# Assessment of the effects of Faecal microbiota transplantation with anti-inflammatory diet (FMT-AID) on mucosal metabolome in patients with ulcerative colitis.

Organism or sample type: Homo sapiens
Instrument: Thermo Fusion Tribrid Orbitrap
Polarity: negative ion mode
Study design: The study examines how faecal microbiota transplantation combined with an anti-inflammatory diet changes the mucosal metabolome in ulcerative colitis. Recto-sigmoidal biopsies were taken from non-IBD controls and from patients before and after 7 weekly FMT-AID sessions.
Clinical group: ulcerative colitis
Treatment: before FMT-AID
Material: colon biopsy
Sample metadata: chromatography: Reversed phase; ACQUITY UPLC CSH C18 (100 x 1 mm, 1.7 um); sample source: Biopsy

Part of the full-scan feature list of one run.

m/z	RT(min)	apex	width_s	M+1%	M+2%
172.8320	11.95	2.2e4	12	-	-
257.0493	11.95	2.0e4	33	-	-
136.8721	11.95	1.9e4	14	-	-
83.0630	11.95	1.8e4	21	-	-
134.8751	11.95	1.8e4	10	-	-
397.0789	11.95	1.7e4	28	-	-
312.8588	11.95	1.1e4	14	-	-
566.3478	11.95	1.1e4	9	-	-
170.8333	11.98	1.6e5	12	-	-
168.8363	11.98	9.9e4	12	-	-
496.2691	11.98	7.4e4	28	27	-
172.8303	11.98	7.3e4	12	-	-
506.1974	11.98	3.9e4	30	-	-
546.2827	11.98	3.8e4	30	-	-
243.0335	11.98	3.0e4	37	-	-
136.8630	11.98	3.0e4	7	-	-
209.9191	11.98	2.1e4	39	-	-
738.5424	11.98	1.9e4	26	-	-
344.1576	11.98	1.7e4	28	-	-
257.9193	11.98	1.7e4	60	-	-
180.8621	11.98	1.5e4	9	-	-
266.9194	11.98	1.5e4	28	-	-
114.9899	11.98	1.3e4	10	-	-
126.8911	11.98	1.2e4	78	-	-
179.9027	11.98	1.0e4	56	-	-
188.9028	12.01	2.7e4	45	-	-
136.8943	12.01	2.2e4	54	-	-
175.9687	12.01	1.8e4	59	-	-
176.9520	12.01	1.3e4	40	-	-
191.9189	12.03	6.4e4	25	-	-
115.9183	12.03	4.2e4	21	-	-
246.8867	12.03	4.0e4	72	-	-
540.3319	12.03	2.0e4	30	-	-
243.8997	12.03	1.8e4	12	-	-
229.8927	12.03	1.5e4	12	-	-
221.9868	12.03	1.4e4	35	-	-
197.0092	12.03	1.4e4	24	-	-
244.9857	12.03	1.1e4	26	-	-
320.8716	12.03	1.1e4	28	-	-
124.8945	12.06	3.3e4	85	-	-
197.9633	12.06	2.9e4	39	-	-
318.8756	12.06	2.0e4	49	-	-
169.0142	12.06	2.0e4	44	-	-
284.8782	12.06	2.0e4	39	-	-
100.9355	12.06	1.8e4	21	-	-
145.9416	12.06	1.7e4	75	-	-
237.9246	12.06	1.6e4	19	-	-
158.8923	12.06	1.3e4	25	-	-
395.9095	12.06	1.2e4	26	-	-
374.2457	12.06	1.1e4	16	-	-
185.9113	12.09	5.5e4	26	-	-
200.8590	12.09	5.1e4	23	-	-
115.9231	12.09	4.9e4	21	-	-
115.9237	12.09	4.4e4	7	-	-
189.9315	12.09	3.5e4	82	-	-
446.9067	12.09	3.0e4	51	-	-
100.9262	12.09	2.6e4	98	-	-
98.9490	12.09	2.1e4	28	-	-
242.9761	12.09	2.1e4	28	-	-
293.7835	12.09	1.7e4	11	-	-
217.9012	12.09	1.7e4	26	-	-
216.9221	12.09	1.6e4	26	-	-
249.8438	12.09	1.6e4	16	-	-
138.8899	12.09	1.5e4	52	-	-
250.8879	12.09	1.5e4	45	-	-
136.8916	12.12	2.3e5	65	-	-
215.9220	12.12	1.6e5	30	-	-
136.8631	12.12	1.0e5	14	-	-
135.8947	12.12	8.1e4	56	-	-
199.8512	12.12	3.3e4	28	-	-
230.8698	12.12	1.8e4	19	-	-
327.9218	12.12	1.8e4	39	-	-
130.9367	12.12	1.7e4	47	-	-
189.8614	12.12	1.6e4	32	-	-
126.8899	12.12	1.5e4	52	-	-
291.7862	12.12	1.4e4	9	-	-
386.8632	12.12	1.3e4	37	-	-
209.9491	12.12	1.1e4	7	-	-
121.9045	12.15	5.3e4	89	-	-
192.9935	12.15	3.5e4	30	-	-
294.9539	12.15	3.1e4	72	-	-
161.9136	12.15	2.5e4	42	-	-
437.2414	12.15	2.1e4	21	-	-
362.9416	12.15	1.7e4	70	-	-
270.8624	12.15	1.7e4	44	-	-
122.9755	12.15	1.3e4	49	-	-
152.9785	12.15	1.2e4	52	-	-
400.9100	12.15	1.1e4	25	-	-
140.9860	12.18	1.2e5	59	-	-
166.9243	12.18	9.7e4	89	-	-
145.9235	12.18	7.2e4	63	-	-
420.2513	12.18	5.9e4	33	-	-
132.9001	12.18	3.5e4	65	-	-
216.8539	12.18	3.5e4	61	-	-
142.9289	12.18	3.2e4	65	-	-
264.9348	12.18	1.8e4	65	-	-
436.8779	12.18	1.4e4	39	-	-
148.9701	12.18	1.1e4	21	-	-
345.8622	12.18	1.1e4	14	-	-
329.8496	12.21	3.2e4	42	-	-
177.9031	12.21	3.2e4	33	-	-
384.9360	12.21	3.1e4	77	-	-
243.8901	12.21	2.7e4	51	-	-
150.9828	12.21	2.6e4	40	-	-
137.8917	12.21	2.3e4	65	-	-
136.9322	12.21	1.7e4	85	-	-
322.1149	12.21	1.7e4	96	-	-
243.0626	12.21	1.5e4	28	-	-
267.0732	12.21	1.5e4	47	-	-
236.8579	12.21	1.3e4	47	-	-
85.9464	12.21	1.2e4	16	-	-
325.9070	12.21	1.1e4	19	-	-
215.8768	12.21	1.1e4	21	-	-
245.8872	12.21	1.1e4	23	-	-
316.9483	12.24	9.6e4	91	-	-
233.8612	12.24	9.4e4	51	-	-
300.9027	12.24	4.8e4	61	-	-
201.9062	12.24	4.5e4	49	-	-
228.9604	12.24	2.7e4	44	-	-
170.9442	12.24	2.3e4	78	-	-
83.9307	12.24	1.9e4	52	-	-
270.9713	12.24	1.6e4	21	-	-
332.9225	12.24	1.5e4	59	-	-
265.9511	12.24	1.5e4	30	-	-
232.9149	12.27	6.5e4	77	-	-
238.9319	12.27	6.2e4	75	-	-
213.8799	12.27	3.2e4	35	-	-
374.9072	12.27	2.0e4	49	-	-
215.0330	12.27	1.9e4	37	-	-
256.8468	12.27	1.3e4	49	-	-
116.0716	12.27	1.1e4	30	-	-
176.9090	12.27	1.1e4	12	-	-
163.8973	12.30	2.1e5	91	-	-
119.9074	12.30	1.8e5	84	-	-
194.9059	12.30	5.1e4	32	-	-
176.8841	12.30	2.0e4	77	-	-
302.8997	12.30	1.8e4	77	-	-
514.8943	12.30	1.7e4	47	-	-
333.9388	12.30	1.6e4	44	-	-
152.0022	12.30	1.5e4	23	-	-
452.9237	12.30	1.5e4	59	-	-
343.0038	12.30	1.4e4	32	-	-
138.0196	12.30	1.2e4	9	-	-
149.0468	12.30	1.1e4	26	-	-
161.9029	12.30	1.1e4	19	-	-
119.9469	12.33	1.7e5	75	-	-
241.0121	12.33	4.6e4	89	-	-
112.9868	12.33	3.4e4	7	-	-
368.8903	12.33	2.7e4	56	-	-
234.9120	12.33	2.2e4	68	-	-
331.8467	12.33	2.2e4	51	-	-
339.8784	12.33	1.6e4	35	-	-
189.9212	12.33	1.3e4	16	-	-
164.0716	12.33	1.3e4	35	-	-
230.9001	12.33	1.2e4	23	-	-
462.8800	12.33	1.2e4	33	-	-
225.0618	12.36	1.5e5	44	-	-
207.9676	12.36	3.8e4	44	-	-
181.9175	12.36	3.1e4	68	-	-
364.1256	12.36	2.3e4	102	-	-
216.9372	12.36	2.1e4	93	-	-
120.9076	12.36	2.0e4	80	-	-
228.9029	12.36	1.7e4	77	-	-
308.9167	12.36	1.7e4	47	-	-
357.9223	12.36	1.6e4	44	-	-
289.8956	12.36	1.4e4	45	-	-
173.8943	12.36	1.3e4	43	-	-
251.8720	12.36	1.3e4	26	-	-
172.9580	12.36	1.2e4	30	-	-
163.9777	12.36	1.2e4	23	-	-
323.9099	12.36	1.0e4	23	-	-
121.9439	12.39	5.8e4	63	-	-
279.8669	12.39	5.7e4	54	-	-
306.9197	12.39	4.6e4	58	-	-
118.9325	12.39	3.0e4	16	-	-
164.8975	12.39	2.4e4	59	-	-
240.9289	12.39	2.0e4	85	-	-
116.9261	12.39	1.9e4	9	-	-
222.8861	12.39	1.2e4	64	-	-
138.0559	12.39	1.2e4	65	-	-
299.9247	12.39	1.2e4	30	-	-
162.8423	12.39	1.2e4	47	-	-
136.8630	12.42	1.4e5	14	-	-
104.9538	12.42	1.2e5	94	-	-
165.8943	12.42	7.2e4	89	-	-
235.8583	12.42	5.5e4	54	-	-
136.9644	12.42	5.0e4	56	-	-
148.9496	12.42	4.8e4	85	-	-
154.8984	12.42	4.4e4	80	-	-
346.0564	12.42	2.3e4	52	-	-
112.9879	12.42	1.6e4	12	-	-
296.8908	12.42	1.5e4	73	-	-
236.9293	12.42	1.5e4	9	-	-
290.8739	12.42	1.4e4	54	-	-
261.9396	12.42	1.4e4	49	-	-
155.8741	12.42	1.2e4	23	-	-
252.9038	12.42	1.2e4	33	-	-
237.8555	12.42	1.2e4	37	-	-
130.9572	12.42	1.2e4	51	-	-
147.0298	12.45	1.1e4	30	-	-
